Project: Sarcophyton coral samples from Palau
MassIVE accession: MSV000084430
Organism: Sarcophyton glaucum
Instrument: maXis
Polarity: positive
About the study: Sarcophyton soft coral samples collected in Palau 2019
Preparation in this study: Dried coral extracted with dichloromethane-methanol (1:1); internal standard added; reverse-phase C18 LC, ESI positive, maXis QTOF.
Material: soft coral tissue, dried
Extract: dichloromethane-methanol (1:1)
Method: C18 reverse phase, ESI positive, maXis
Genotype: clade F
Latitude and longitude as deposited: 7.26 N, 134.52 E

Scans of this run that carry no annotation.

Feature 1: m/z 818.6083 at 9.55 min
strong (>30%): 184.0548 759.5341 760.5342 818.6072
medium (5-30%): 146.9603 613.5552 635.5392 636.5435 761.5410 816.6057

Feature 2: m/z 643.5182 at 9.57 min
strong (>30%): 262.2404 280.2520 500.4796 501.4843 502.4939 518.4908 519.4930 520.5039
medium (5-30%): 264.2544 503.4979

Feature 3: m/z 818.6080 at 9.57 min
strong (>30%): 184.0549 759.5320 760.5355 818.6066
medium (5-30%): 146.9593 635.5391 636.5397 757.5163 761.5360 816.6084

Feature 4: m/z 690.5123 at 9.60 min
strong (>30%): 438.2964 690.5128
medium (5-30%): 374.2950 439.3011 626.5117 627.5156 687.4799
weak (<5%): 375.2965 628.5250 688.4849

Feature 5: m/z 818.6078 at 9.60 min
strong (>30%): 184.0549 759.5339 760.5364 818.6078
medium (5-30%): 146.9604 613.5593 635.5357 636.5403 761.5396 816.6106

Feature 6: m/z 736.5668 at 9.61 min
strong (>30%): 182.0392 184.0547 361.2661
medium (5-30%): 307.2912 362.2681 376.2888 432.3156 611.5423 733.4796 734.4868

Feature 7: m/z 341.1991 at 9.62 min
strong (>30%): 341.1990
medium (5-30%): 95.0553 119.0626 131.0610 149.0743 161.0736 171.0968 185.1135 225.1467 339.1865

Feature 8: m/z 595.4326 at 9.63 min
strong (>30%): 339.1837 593.4169 595.4327
medium (5-30%): 323.1874 337.1673 338.1699 340.1895 341.1982 497.2780 592.6730

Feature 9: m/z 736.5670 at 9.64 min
strong (>30%): 182.0401 184.0546 361.2648
medium (5-30%): 203.1620 362.2689 376.2918 432.3224 679.4725 733.4839 734.5041

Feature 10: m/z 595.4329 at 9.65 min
strong (>30%): 337.1677 339.1830 595.4323
medium (5-30%): 338.1730 340.1866 341.1989 592.6721 593.4184
weak (<5%): 343.2152 593.6813

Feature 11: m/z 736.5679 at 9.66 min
strong (>30%): 182.0396 184.0544 361.2658
medium (5-30%): 203.1604 307.2890 362.2686 376.2908 432.3156 611.5344 733.4816

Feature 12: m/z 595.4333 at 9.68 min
strong (>30%): 339.1842 595.4327
medium (5-30%): 337.1690 338.1716 340.1867 341.1995 593.4178
weak (<5%): 273.1354 342.2026 592.6736

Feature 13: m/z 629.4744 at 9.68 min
strong (>30%): 371.2120 373.2268 627.4578 629.4736
medium (5-30%): 374.2310 567.4378 568.4404 626.4420 626.5358 627.5433

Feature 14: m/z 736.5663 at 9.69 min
strong (>30%): 182.0383 184.0547 361.2658 362.2691
medium (5-30%): 269.2109 307.2891 376.2924 432.3240 679.4721 733.4826

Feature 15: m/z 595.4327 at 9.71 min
strong (>30%): 337.1682 339.1842 593.4175 595.4328
medium (5-30%): 338.1721 340.1868 341.1984
weak (<5%): 323.1892 563.4054 592.6733

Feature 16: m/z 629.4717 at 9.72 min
strong (>30%): 371.2113 567.4376 568.4409 627.4567 629.4707
medium (5-30%): 372.2148 373.2258 569.4470 626.5394 627.5381

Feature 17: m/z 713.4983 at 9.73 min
strong (>30%): 713.4980
medium (5-30%): 184.0550 369.1957 429.2196
weak (<5%): 370.1976 387.2059 430.2260 653.4755 654.4773 711.5281

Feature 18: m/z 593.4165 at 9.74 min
strong (>30%): 337.1681 593.4188
medium (5-30%): 323.1878 338.1709 339.1821 341.2001
weak (<5%): 340.1877 577.4204 590.4407 591.4319

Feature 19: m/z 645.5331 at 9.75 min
strong (>30%): 262.2398 264.2552 280.2513 500.4783 501.4828 502.4940 503.4978 518.4914 519.4944 520.5047

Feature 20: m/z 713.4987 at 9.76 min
strong (>30%): 713.4985
medium (5-30%): 184.0549 369.1957 429.2199 653.4755
weak (<5%): 370.2012 387.2076 430.2218 654.4830 711.5405

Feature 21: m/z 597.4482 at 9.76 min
strong (>30%): 341.1993 595.4324 597.4487
medium (5-30%): 339.1841 340.1880 342.2058 343.2166
weak (<5%): 323.1888 577.4203 594.4157

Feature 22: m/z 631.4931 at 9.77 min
strong (>30%): 373.2267 629.4754
medium (5-30%): 197.0801 213.1096 279.1605 297.1723 329.2017 374.2329 628.4612
weak (<5%): 195.0988

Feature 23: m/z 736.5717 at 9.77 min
strong (>30%): 184.0541 361.2659 362.2679 376.2894
medium (5-30%): 182.0384 432.3189 679.4688 733.4838 734.4901 734.5223

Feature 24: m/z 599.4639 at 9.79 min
strong (>30%): 597.4464 599.4631
medium (5-30%): 339.1847 340.1868 341.2000 343.2151 344.2171 596.4373
weak (<5%): 342.2026 555.4689

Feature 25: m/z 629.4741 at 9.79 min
strong (>30%): 373.2274 627.4512 629.4749
medium (5-30%): 341.1995 371.2115 374.2296 626.4398 626.5361 627.5352
weak (<5%): 567.4370

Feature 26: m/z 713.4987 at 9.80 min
strong (>30%): 713.4983
medium (5-30%): 184.0543 369.1959 429.2182 711.5388
weak (<5%): 370.1976 387.2090 430.2248 653.4744 654.4802

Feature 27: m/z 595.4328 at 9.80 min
strong (>30%): 339.1843 595.4318
medium (5-30%): 323.1888 337.1689 338.1713 340.1870 341.1976 343.2163 593.4163
weak (<5%): 592.6782

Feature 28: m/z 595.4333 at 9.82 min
strong (>30%): 339.1831 595.4321
medium (5-30%): 337.1687 340.1865 341.1992 342.2015 343.2166 577.4198 593.4165
weak (<5%): 323.1873

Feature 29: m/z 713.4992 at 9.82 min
strong (>30%): 711.5408 713.4973
medium (5-30%): 184.0547 369.1964 429.2201 710.6302
weak (<5%): 315.1802 428.3697 430.2207 653.4783

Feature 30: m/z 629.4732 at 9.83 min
strong (>30%): 371.2111 627.4581 629.4712
medium (5-30%): 372.2164 373.2271 626.4431 626.5349 627.5351
weak (<5%): 374.2320 375.2437

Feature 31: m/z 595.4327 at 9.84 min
strong (>30%): 339.1843 341.1994 595.4327
medium (5-30%): 323.1873 337.1690 340.1862 342.2054 343.2170 592.6757 593.4184

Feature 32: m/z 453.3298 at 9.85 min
strong (>30%): 187.0182
medium (5-30%): 188.0208 205.0301 453.3290
weak (<5%): 123.0147 124.0199 179.0509 189.0238 283.0634 451.2342

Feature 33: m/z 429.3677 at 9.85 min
strong (>30%): 165.0707
medium (5-30%): 149.0747 163.0910 166.0744 167.0513 177.0713 191.0888 205.1053 219.1217 429.3646

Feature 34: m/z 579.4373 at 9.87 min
strong (>30%): 579.4369
medium (5-30%): 323.1885 325.2043 577.4242
weak (<5%): 133.0797 149.0746 321.1730 324.1884 326.2024 355.2211

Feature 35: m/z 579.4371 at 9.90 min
strong (>30%): 323.1885 579.4379
medium (5-30%): 324.1913 325.2042 577.4220
weak (<5%): 119.0620 147.0961 321.1732 327.2200 341.2027

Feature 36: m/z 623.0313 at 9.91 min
strong (>30%): 540.0050 623.0312
medium (5-30%): 369.1965 393.9651 413.9702 415.9659 455.9813 475.9898 477.9868 558.0145

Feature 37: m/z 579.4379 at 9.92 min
strong (>30%): 323.1883 577.4228 579.4374
medium (5-30%): 227.1254 324.1909 325.2032
weak (<5%): 321.1748 327.2180 576.4200 577.3517

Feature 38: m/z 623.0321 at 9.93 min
strong (>30%): 540.0050 623.0323
medium (5-30%): 369.1962 371.2119 393.9655 413.9713 455.9824 475.9901 477.9856 558.0150

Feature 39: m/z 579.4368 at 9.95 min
strong (>30%): 579.4363
medium (5-30%): 323.1887 577.4217
weak (<5%): 121.0749 145.0775 321.1743 322.1796 324.1902 325.2021 327.2195

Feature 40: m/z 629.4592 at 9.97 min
strong (>30%): 371.2119 627.4590 629.4663
medium (5-30%): 325.2022 372.2124 373.2284 569.4462 626.4421 626.5333 627.5432

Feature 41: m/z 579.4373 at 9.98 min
strong (>30%): 579.4371
medium (5-30%): 323.1881 577.4233
weak (<5%): 121.0767 161.0361 177.0718 321.1700 324.1931 325.2031 327.2195

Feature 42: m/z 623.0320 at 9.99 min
strong (>30%): 540.0033 623.0312
medium (5-30%): 331.9451 393.9637 413.9688 415.9653 455.9812 475.9902 477.9839 558.0140

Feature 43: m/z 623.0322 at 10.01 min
strong (>30%): 477.9844 540.0040 623.0315
medium (5-30%): 393.9641 413.9708 415.9675 455.9814 475.9889 541.0085 558.0146

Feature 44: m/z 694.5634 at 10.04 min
strong (>30%): 691.5136 692.5214
medium (5-30%): 257.1765 283.1920 289.2089 315.2202 336.3174 400.3167 438.2969 628.5258

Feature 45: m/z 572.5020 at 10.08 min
strong (>30%): 569.4498 570.4570
medium (5-30%): 121.0744 123.0188 147.0942 181.0705 280.2516 286.2232 313.2008 315.1870

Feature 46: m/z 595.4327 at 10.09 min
strong (>30%): 595.4326
weak (<5%): 339.1830 340.1876 341.2002 592.4801 592.6769 593.4222

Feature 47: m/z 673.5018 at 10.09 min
strong (>30%): 357.2319 613.4786 614.4838 673.5010
medium (5-30%): 317.2377 355.2163 358.2359 611.4630 615.4852 671.4845

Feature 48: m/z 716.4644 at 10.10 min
strong (>30%): 716.4651
medium (5-30%): 184.0549 460.2185 461.2224 462.2169
weak (<5%): 325.2602 463.2164 713.5540 714.4871 714.5536

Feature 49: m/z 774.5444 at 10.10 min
strong (>30%): 120.9416 163.9879 184.0553 633.5207 731.4987 732.5037 774.5451
medium (5-30%): 307.2920 463.2158 772.5745

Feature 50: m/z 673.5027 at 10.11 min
strong (>30%): 357.2319 613.4801 614.4849 673.5023
medium (5-30%): 317.2372 355.2154 358.2352 611.4645 615.4869 671.4834

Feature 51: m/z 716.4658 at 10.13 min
strong (>30%): 716.4645
medium (5-30%): 184.0548 325.2630 460.2182 461.2174 462.2200 497.2737
weak (<5%): 498.2794 713.5433 714.4930

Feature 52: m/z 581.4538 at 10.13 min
strong (>30%): 325.2033 578.4451 579.4403 581.4524
medium (5-30%): 295.1778 323.1892 326.2069
weak (<5%): 296.1810 322.1747 324.1888

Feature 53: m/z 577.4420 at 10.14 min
strong (>30%): 577.4420
medium (5-30%): 295.1764 323.1885
weak (<5%): 237.1319 296.1803 321.1723 325.2052 535.3951 575.4217 575.4620

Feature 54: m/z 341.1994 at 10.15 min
strong (>30%): 341.1999
medium (5-30%): 121.0774 145.0781 149.0762 339.1833
weak (<5%): 123.0464 147.0925 185.1123 208.0952 209.0631

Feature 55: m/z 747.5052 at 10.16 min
strong (>30%): 184.0545 361.2661 744.5432 745.5474 747.5049
medium (5-30%): 203.1619 251.0764 269.0905 307.2906 392.2859

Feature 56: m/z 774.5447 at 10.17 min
strong (>30%): 163.9881 184.0546 633.5240 731.5003 732.5048 774.5448
medium (5-30%): 120.9414 307.2887 463.2184 771.6257

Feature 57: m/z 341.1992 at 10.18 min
strong (>30%): 339.1842 341.1978
medium (5-30%): 145.0790 147.1005 175.0964 229.1420 339.1380
weak (<5%): 105.0414 155.0684 299.1512

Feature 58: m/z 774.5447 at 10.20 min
strong (>30%): 163.9879 184.0544 633.5236 731.5017 732.5054 774.5447
medium (5-30%): 120.9417 276.2555 463.2178 634.5235

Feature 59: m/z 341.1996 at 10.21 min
strong (>30%): 341.1990
medium (5-30%): 161.0742 181.0649 209.0611 237.0972 285.2126 339.1825 339.3010
weak (<5%): 321.1237

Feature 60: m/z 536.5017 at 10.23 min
strong (>30%): 262.2398
medium (5-30%): 250.2391 263.2426 280.2513
weak (<5%): 94.0384 245.2131 256.2497 264.2490 281.2538 518.4892
